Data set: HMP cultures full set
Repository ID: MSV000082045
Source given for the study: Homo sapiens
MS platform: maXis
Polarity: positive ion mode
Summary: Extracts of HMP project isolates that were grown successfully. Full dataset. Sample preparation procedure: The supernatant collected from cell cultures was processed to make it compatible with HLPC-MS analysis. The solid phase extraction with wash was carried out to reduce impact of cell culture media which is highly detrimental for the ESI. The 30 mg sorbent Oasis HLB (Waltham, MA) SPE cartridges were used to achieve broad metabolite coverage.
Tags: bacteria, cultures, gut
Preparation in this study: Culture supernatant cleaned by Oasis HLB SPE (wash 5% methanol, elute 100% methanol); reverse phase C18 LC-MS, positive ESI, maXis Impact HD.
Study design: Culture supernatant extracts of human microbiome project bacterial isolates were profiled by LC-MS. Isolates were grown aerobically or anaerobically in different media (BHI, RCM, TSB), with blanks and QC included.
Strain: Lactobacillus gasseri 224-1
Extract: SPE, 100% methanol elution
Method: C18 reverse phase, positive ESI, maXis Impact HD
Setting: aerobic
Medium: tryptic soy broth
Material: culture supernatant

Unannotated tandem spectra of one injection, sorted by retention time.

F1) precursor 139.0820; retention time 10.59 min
<pre>
97.0197   130
98.9485   67
109.0720   171
115.9678   97
117.9623   59
120.0400   67
120.9489   104
121.0717   126
122.0735   141
126.9603   93
128.9483   104
131.9684   67
139.0818   1000
</pre>

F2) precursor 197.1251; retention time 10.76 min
<pre>
80.0389   44
98.0521   127
118.9364   42
120.9641   42
124.0825   36
124.1036   79
137.0649   36
151.9582   33
152.1025   40
154.0744   130
154.9974   50
162.9746   40
164.9417   71
168.0986   48
169.1245   61
170.1279   35
174.9690   40
197.1246   1000
</pre>

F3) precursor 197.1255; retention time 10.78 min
<pre>
100.0688   96
113.0644   37
113.9590   40
133.9462   49
133.9649   51
135.9511   52
136.0911   32
141.0251   25
141.1339   25
143.9659   32
146.9588   30
148.9597   51
150.9771   44
153.0582   37
155.0645   35
160.9050   46
161.1008   39
167.0770   25
169.0739   35
169.1303   125
174.9853   35
197.1250   1000
</pre>

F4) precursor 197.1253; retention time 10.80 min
<pre>
106.9707   36
108.9501   41
124.1059   97
126.0733   29
140.9393   30
153.0550   55
154.0676   168
158.9623   38
169.1276   20
176.9631   33
180.1010   32
182.1036   39
182.9824   18
197.1238   1000
</pre>

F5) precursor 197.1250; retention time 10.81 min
<pre>
74.9212   34
95.0489   37
98.0515   77
111.9665   40
114.0677   57
124.1067   37
126.0476   66
126.9519   41
128.9404   35
137.0401   20
153.0504   25
154.0660   86
156.9590   34
163.0810   28
169.1295   155
170.1366   43
194.9883   37
197.1251   1000
</pre>

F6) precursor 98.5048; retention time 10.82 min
<pre>
86.9961   1000
90.9409   80
94.0038   84
96.0025   264
</pre>

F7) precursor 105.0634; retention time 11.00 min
<pre>
79.0460   129
88.0159   52
103.0493   243
105.0625   1000
</pre>

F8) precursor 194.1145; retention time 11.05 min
<pre>
98.0676   146
118.9496   91
120.0650   101
131.9413   136
135.0388   227
140.9796   121
149.0072   86
149.9554   111
152.9711   101
154.0726   167
164.9835   96
170.9657   136
171.0242   111
190.9604   146
194.1149   1000
</pre>

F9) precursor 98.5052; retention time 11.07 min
<pre>
86.9965   1000
90.9414   91
96.0034   650
</pre>

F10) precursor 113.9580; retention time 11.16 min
<pre>
90.9431   1000
90.9928   207
99.9285   153
100.9381   527
102.0113   167
104.9821   227
108.9526   480
113.9566   933
</pre>

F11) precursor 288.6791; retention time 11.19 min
<pre>
81.0618   42
83.0526   64
84.0753   37
86.0914   181
95.0534   36
110.0656   1000
110.1103   52
111.0661   30
114.0599   43
116.0646   618
117.0697   42
156.0760   55
161.1031   60
178.1311   258
182.0303   43
206.1307   67
207.1182   34
223.1550   262
224.1513   31
228.1657   48
233.1241   76
234.1266   42
240.8520   39
241.1147   37
246.9247   52
251.1493   368
252.1929   39
253.0293   31
259.0062   61
263.8802   39
267.0567   33
269.0419   37
276.9368   36
277.0016   33
279.7531   46
280.1708   39
</pre>

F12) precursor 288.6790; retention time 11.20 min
<pre>
80.9402   100
86.0892   332
87.0952   178
95.0552   96
110.0656   946
111.0675   89
116.0631   1000
131.0432   104
134.9942   112
138.0577   112
160.9259   127
161.0037   66
162.1640   154
162.9078   70
173.0117   77
179.1326   178
183.1373   104
193.1514   135
198.8516   89
212.9082   62
223.1521   228
224.1587   89
229.0321   147
229.1477   85
241.0099   108
242.0429   50
251.1462   471
252.1453   100
257.1248   96
259.1029   66
261.0204   62
</pre>

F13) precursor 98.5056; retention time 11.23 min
<pre>
86.9976   1000
95.1474   97
96.0022   961
96.5079   54
98.5057   593
</pre>

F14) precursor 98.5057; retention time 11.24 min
<pre>
86.9962   827
90.9409   116
96.0013   1000
96.1105   178
</pre>

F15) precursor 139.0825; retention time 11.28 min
<pre>
82.9376   127
88.9383   100
96.0167   138
109.0574   112
121.0732   85
122.0545   88
135.9959   85
139.0824   1000
</pre>

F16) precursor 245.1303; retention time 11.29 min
<pre>
97.9849   476
120.0723   786
121.0789   715
124.0843   476
127.0703   381
154.0731   1000
159.0620   381
167.0136   262
173.0786   715
181.0766   786
183.9281   310
185.0465   453
189.1100   595
217.1536   691
226.1855   619
236.1323   691
</pre>

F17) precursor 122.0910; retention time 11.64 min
<pre>
79.0469   55
103.0472   23
105.0637   1000
106.0666   113
122.0916   180
</pre>

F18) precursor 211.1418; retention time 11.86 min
<pre>
86.0917   122
97.0936   45
138.1254   49
168.0771   58
183.1462   63
211.1432   1000
</pre>

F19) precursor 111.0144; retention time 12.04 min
<pre>
86.9977   138
87.9970   427
88.9953   180
97.0023   1000
99.0002   110
100.0083   99
101.0047   92
103.9376   57
104.0503   159
105.0119   64
106.0075   286
107.0079   201
109.0121   216
</pre>

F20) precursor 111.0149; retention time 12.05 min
<pre>
78.9942   108
86.9996   65
87.9964   231
88.9951   218
95.9977   70
96.0148   58
97.0032   1000
97.9971   55
100.0083   80
106.0071   461
107.0056   231
111.0146   60
</pre>

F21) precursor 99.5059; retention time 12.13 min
<pre>
79.9917   99
84.9897   99
87.9968   643
96.0016   175
97.0015   1000
97.8709   127
</pre>

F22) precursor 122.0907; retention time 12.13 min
<pre>
79.0460   42
99.9425   59
105.0638   1000
105.1238   96
106.0534   47
106.0670   96
116.9448   32
122.0880   106
</pre>

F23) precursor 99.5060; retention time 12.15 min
<pre>
86.9967   177
87.9963   327
88.0747   37
88.9971   86
94.9366   61
95.9877   80
96.0039   107
97.0031   1000
98.0027   226
</pre>

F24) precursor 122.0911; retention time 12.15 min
<pre>
79.0439   128
103.0464   45
105.0628   1000
106.0677   45
112.9640   45
113.9608   63
117.9537   45
119.0174   81
122.0910   317
</pre>

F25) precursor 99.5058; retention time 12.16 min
<pre>
86.9977   212
87.9970   448
96.0020   589
97.0028   1000
97.1277   94
98.0034   222
</pre>

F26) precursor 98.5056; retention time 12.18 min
<pre>
74.9288   204
77.9917   149
86.9971   1000
87.9969   123
88.9984   132
95.0043   106
96.0025   625
96.9759   162
97.0002   362
</pre>

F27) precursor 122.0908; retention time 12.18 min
<pre>
98.0029   43
99.9436   70
105.0638   1000
105.9135   49
106.0661   34
122.0910   279
</pre>

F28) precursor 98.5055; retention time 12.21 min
<pre>
78.9906   95
83.0794   81
86.9966   544
87.9006   98
87.9981   167
88.0712   37
90.9363   43
96.0028   1000
96.0704   92
97.0020   242
</pre>

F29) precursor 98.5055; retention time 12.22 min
<pre>
77.9901   177
82.9880   49
85.9981   94
86.9975   704
87.9230   61
87.9975   185
88.9437   54
89.0029   43
90.9390   73
95.0043   50
96.0029   1000
97.0043   225
</pre>

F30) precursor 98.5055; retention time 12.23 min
<pre>
77.9915   117
78.9909   40
82.9861   64
83.9858   53
85.9999   150
86.9967   1000
88.0000   51
90.9387   78
95.0036   126
96.0023   903
97.0038   343
</pre>

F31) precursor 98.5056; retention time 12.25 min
<pre>
77.9921   89
82.9883   38
85.9983   49
86.9970   1000
87.9979   38
89.9566   39
90.9393   39
96.0028   883
97.0054   78
</pre>

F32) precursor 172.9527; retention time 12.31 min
<pre>
84.9497   57
90.8937   100
98.9688   123
101.9329   109
108.9082   142
113.9517   118
116.0515   52
130.0477   175
131.9238   555
133.1306   166
149.9360   1000
150.9415   185
151.9354   218
153.9548   104
155.9698   104
158.9942   71
161.0398   166
165.1348   90
167.9466   720
</pre>

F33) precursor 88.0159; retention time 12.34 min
<pre>
76.9914   1000
</pre>

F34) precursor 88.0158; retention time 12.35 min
<pre>
77.9919   816
86.0001   1000
</pre>

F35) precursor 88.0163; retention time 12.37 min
<pre>
86.0005   1000
</pre>

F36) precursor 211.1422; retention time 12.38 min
<pre>
84.9498   117
86.0770   90
87.0898   78
98.0544   99
114.0856   204
114.1080   45
131.9280   54
135.9152   84
143.9899   78
149.9326   42
150.9311   78
168.9431   66
175.0067   63
176.0261   90
180.0438   87
183.0179   117
183.1414   63
188.0081   108
189.9946   75
192.1023   132
207.0240   72
209.1303   66
211.1410   1000
</pre>

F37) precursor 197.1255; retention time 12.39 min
<pre>
74.9199   62
84.9504   119
113.0661   106
115.9507   132
131.9679   97
137.0739   62
141.1215   57
142.9622   110
151.9781   93
155.9673   79
167.0228   128
168.9216   88
172.9816   79
173.0638   88
173.9791   110
174.0508   106
180.1039   128
195.1418   123
197.1277   1000
</pre>

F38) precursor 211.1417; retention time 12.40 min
<pre>
84.9518   44
86.0871   115
98.0521   126
114.0834   88
116.9789   65
124.0024   59
131.9242   69
140.1374   48
145.9983   33
147.9898   75
154.0768   38
168.9429   59
170.9559   31
170.9743   34
181.9939   38
183.1524   146
186.9437   36
187.0215   90
211.1401   1000
</pre>

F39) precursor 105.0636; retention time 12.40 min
<pre>
90.0113   84
103.0460   168
105.0626   1000
</pre>

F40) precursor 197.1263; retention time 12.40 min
<pre>
74.9160   106
98.0523   198
100.0668   80
102.9595   103
115.9960   87
126.9954   87
134.0044   84
141.9466   72
154.0690   68
167.9627   53
169.1296   87
174.0283   129
174.9021   84
175.0671   49
177.9767   87
197.1263   1000
</pre>
